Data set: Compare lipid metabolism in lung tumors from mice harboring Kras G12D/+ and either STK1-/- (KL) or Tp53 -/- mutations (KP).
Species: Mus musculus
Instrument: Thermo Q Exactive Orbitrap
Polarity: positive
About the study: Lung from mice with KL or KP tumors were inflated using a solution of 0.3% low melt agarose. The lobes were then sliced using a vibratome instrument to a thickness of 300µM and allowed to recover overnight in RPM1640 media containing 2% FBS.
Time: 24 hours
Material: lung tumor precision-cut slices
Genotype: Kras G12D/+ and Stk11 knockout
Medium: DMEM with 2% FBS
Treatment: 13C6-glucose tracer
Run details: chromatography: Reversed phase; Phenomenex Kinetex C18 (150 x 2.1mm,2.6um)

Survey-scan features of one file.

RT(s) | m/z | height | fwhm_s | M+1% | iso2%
801 | 799.711 | 1.0e6 | 5 | 81 | -
801 | 771.637 | 6.7e6 | 6 | 46 | 14
801 | 642.545 | 1.7e6 | 6 | - | -
801 | 828.646 | 7.8e5 | 10 | - | -
802 | 830.606 | 1.8e6 | 7 | 63 | -
802 | 1600.345 | 4.1e6 | 4 | 100 | 54
802 | 1680.342 | 7.2e5 | 8 | - | -
802 | 1050.773 | 7.2e5 | 6 | - | -
802 | 845.793 | 6.7e5 | 6 | - | -
803 | 831.743 | 4.0e6 | 15 | - | -
803 | 833.749 | 2.8e6 | 15 | - | -
803 | 594.581 | 2.2e6 | 6 | 42 | -
803 | 1593.267 | 1.3e6 | 7 | 83 | 56
803 | 825.069 | 7.2e5 | 7 | - | -
803 | 802.535 | 6.9e5 | 9 | - | -
803 | 1242.507 | 6.5e5 | 9 | - | -
803 | 827.730 | 4.5e6 | 8 | 55 | 95
803 | 825.723 | 3.5e6 | 7 | 65 | -
803 | 851.639 | 2.4e6 | 13 | 66 | 24
803 | 576.571 | 1.8e6 | 7 | 48 | 17
804 | 824.721 | 1.6e6 | 6 | - | -
804 | 843.782 | 8.2e5 | 7 | - | -
804 | 1638.343 | 6.8e5 | 6 | - | -
804 | 1635.418 | 6.7e5 | 3 | 112 | 39
804 | 793.643 | 1.5e6 | 9 | - | -
804 | 1648.342 | 6.6e5 | 5 | 160 | -
805 | 782.596 | 9.8e5 | 3 | - | -
805 | 823.716 | 2.2e6 | 7 | - | -
806 | 824.615 | 6.8e6 | 6 | 49 | 22
806 | 790.633 | 3.9e6 | 8 | 58 | 23
806 | 756.589 | 2.3e6 | 15 | - | -
806 | 618.545 | 1.5e6 | 5 | 46 | -
806 | 794.644 | 1.2e6 | 7 | 51 | -
806 | 670.613 | 6.6e5 | 6 | - | -
807 | 888.646 | 8.8e5 | 7 | 63 | -
807 | 869.673 | 6.8e6 | 7 | 52 | 43
807 | 848.651 | 3.2e6 | 9 | 58 | -
807 | 626.635 | 1.0e6 | 5 | - | -
807 | 608.624 | 9.0e5 | 5 | - | -
807 | 930.842 | 6.7e5 | 3 | - | -
808 | 648.555 | 1.0e6 | 7 | - | -
808 | 644.561 | 7.4e5 | 4 | - | -
809 | 806.607 | 5.1e6 | 8 | 52 | 16
809 | 572.524 | 2.7e6 | 5 | 44 | -
809 | 598.580 | 2.2e6 | 5 | - | -
809 | 874.669 | 2.2e6 | 7 | - | -
809 | 619.651 | 1.6e6 | 6 | - | -
809 | 723.684 | 1.3e6 | 17 | - | -
809 | 851.708 | 1.2e6 | 12 | - | -
809 | 614.571 | 8.6e5 | 5 | 56 | -
809 | 608.552 | 8.5e5 | 4 | - | -
809 | 584.563 | 7.7e5 | 5 | - | -
809 | 931.771 | 6.7e5 | 10 | - | -
809 | 649.608 | 6.6e5 | 6 | - | -
810 | 601.590 | 6.0e6 | 6 | 35 | -
810 | 582.607 | 5.9e6 | 6 | 27 | -
810 | 562.540 | 5.9e6 | 6 | - | -
810 | 577.590 | 5.3e6 | 5 | - | -
810 | 613.631 | 5.2e6 | 5 | 56 | -
810 | 603.598 | 5.2e6 | 5 | 37 | 71
810 | 882.790 | 5.1e6 | 14 | 61 | -
810 | 615.637 | 5.0e6 | 5 | 40 | -
810 | 599.584 | 4.9e6 | 5 | - | -
810 | 611.624 | 4.4e6 | 5 | 62 | -
810 | 569.514 | 4.3e6 | 5 | 37 | 12
810 | 563.543 | 4.3e6 | 6 | - | -
810 | 782.606 | 3.9e6 | 10 | - | -
810 | 575.583 | 3.7e6 | 5 | - | -
810 | 572.573 | 3.5e6 | 5 | - | -
810 | 597.577 | 3.5e6 | 5 | - | -
810 | 560.533 | 3.4e6 | 5 | - | -
810 | 600.587 | 3.2e6 | 5 | - | -
810 | 584.614 | 3.1e6 | 5 | - | -
810 | 561.536 | 2.9e6 | 5 | - | -
810 | 774.600 | 2.5e6 | 8 | 49 | 16
810 | 607.611 | 2.4e6 | 5 | 55 | -
810 | 610.620 | 2.0e6 | 5 | - | -
810 | 558.526 | 1.8e6 | 5 | - | -
810 | 595.570 | 1.7e6 | 5 | - | -
810 | 594.567 | 1.3e6 | 5 | - | -
810 | 593.564 | 1.1e6 | 5 | - | -
810 | 606.546 | 8.5e5 | 5 | - | -
810 | 823.670 | 6.8e5 | 7 | - | -
810 | 778.576 | 6.7e5 | 3 | - | -
810 | 654.563 | 6.5e5 | 4 | - | -
810 | 570.567 | 5.7e6 | 6 | 42 | -
810 | 574.580 | 5.3e6 | 5 | - | -
810 | 617.644 | 3.4e6 | 6 | 29 | -
810 | 609.617 | 2.4e6 | 5 | - | -
810 | 802.660 | 9.4e5 | 7 | - | -
810 | 837.765 | 6.6e5 | 17 | - | -
810 | 604.539 | 6.5e5 | 6 | - | -
811 | 591.495 | 4.7e6 | 6 | 40 | 11
811 | 594.505 | 3.0e6 | 6 | 35 | -
811 | 573.577 | 2.7e6 | 6 | - | -
811 | 722.680 | 2.1e6 | 16 | - | -
811 | 559.530 | 1.8e6 | 4 | - | -
811 | 832.746 | 1.8e6 | 14 | - | -
811 | 596.574 | 1.3e6 | 5 | - | -
811 | 875.672 | 1.2e6 | 7 | - | -
